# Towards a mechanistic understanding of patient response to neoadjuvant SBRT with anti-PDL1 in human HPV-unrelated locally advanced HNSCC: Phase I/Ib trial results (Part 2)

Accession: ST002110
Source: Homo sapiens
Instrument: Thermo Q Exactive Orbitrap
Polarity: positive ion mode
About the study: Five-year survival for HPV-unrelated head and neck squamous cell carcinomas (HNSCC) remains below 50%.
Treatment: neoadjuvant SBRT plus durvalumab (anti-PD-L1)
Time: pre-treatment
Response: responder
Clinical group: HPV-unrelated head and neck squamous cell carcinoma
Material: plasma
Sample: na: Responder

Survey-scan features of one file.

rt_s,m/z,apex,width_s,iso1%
93,149.023,1.2e6,60,-
93,279.159,1.2e6,61,-
93,174.957,9.3e5,36,-
93,79.021,5.4e5,56,-
93,172.956,5.0e5,32,-
101,194.117,8.1e5,2,-
101,102.128,1.4e6,2,5
101,200.972,5.8e5,53,-
102,100.011,3.8e6,54,-
102,166.086,1.7e6,3,10
102,116.962,1.6e6,50,-
103,181.072,3.6e6,1,6
103,214.089,5.2e5,2,-
103,144.982,7.0e7,2,4
103,121.966,3.7e6,1,-
103,103.955,3.2e6,2,-
103,123.964,1.7e6,1,-
103,186.981,1.5e6,47,-
103,105.954,1.3e6,2,-
103,167.998,9.4e5,19,-
103,153.138,7.2e5,2,-
103,232.154,6.7e5,1,-
103,185.983,7.0e6,46,-
103,184.985,4.0e6,47,-
103,239.148,3.5e6,2,11
103,185.128,2.8e6,1,9
103,163.133,1.6e6,61,8
103,189.980,1.2e6,2,-
103,256.175,1.1e6,1,-
103,195.993,8.1e5,47,-
103,223.988,7.5e5,14,-
103,150.128,5.4e5,2,-
103,191.978,5.3e5,2,-
104,172.133,4.7e8,2,10
104,154.122,6.4e7,1,8
104,188.070,2.8e7,1,11
104,205.097,2.5e7,1,12
104,137.096,6.0e6,1,10
104,170.118,3.0e6,2,8
104,155.107,2.3e6,1,-
104,119.085,1.9e6,1,-
104,173.130,1.4e6,1,-
104,146.060,1.3e6,1,-
104,95.085,1.1e6,1,-
104,194.115,1.0e6,1,-
104,202.086,8.4e5,1,-
104,118.065,7.2e5,2,-
104,144.081,6.7e5,1,-
104,136.112,6.4e5,2,-
104,159.091,5.3e5,2,-
104,91.054,5.2e5,1,-
104,253.128,4.9e5,1,-
104,300.201,6.8e6,1,11
104,122.096,4.4e6,2,7
104,283.174,3.6e6,1,-
104,518.237,1.7e6,2,29
104,504.222,1.1e6,2,34
104,91.006,1.0e6,11,-
104,180.065,9.0e5,2,-
104,373.123,7.4e5,1,-
104,261.144,5.2e5,2,-
104,246.169,2.1e7,1,12
104,344.227,1.9e7,1,14
104,179.118,1.0e7,1,10
104,139.988,6.4e6,29,4
104,157.988,4.5e6,12,-
104,140.986,4.0e6,27,-
104,327.201,2.3e6,1,-
104,182.985,2.0e6,33,7
104,162.055,1.7e6,1,-
104,314.180,1.4e6,1,-
104,237.087,9.0e5,1,-
104,197.128,6.2e5,1,-
104,140.996,5.2e5,61,-
105,388.253,1.5e7,1,17
105,338.149,4.1e6,1,18
105,358.207,1.6e6,1,-
105,371.227,8.9e5,1,-
105,79.042,5.4e5,8,-
105,207.149,7.1e7,1,13
105,432.279,9.4e6,1,19
105,432.186,2.9e6,2,19
105,402.233,1.1e6,1,-
105,476.306,3.5e6,1,21
106,235.180,1.0e8,2,15
106,290.138,2.6e7,1,17
106,80.049,4.7e6,8,-
106,82.065,2.5e6,6,5
106,520.332,1.6e6,2,25
106,86.096,1.0e6,1,-
106,564.358,5.9e5,1,-
106,135.101,5.3e5,4,-
106,84.081,5.2e7,7,6
106,265.118,1.8e7,1,16
106,195.088,2.1e6,1,11
106,287.100,1.4e6,2,14
106,380.206,1.3e6,1,-
106,130.050,9.6e5,1,-
106,114.091,7.6e5,6,-
106,484.232,3.9e6,2,31
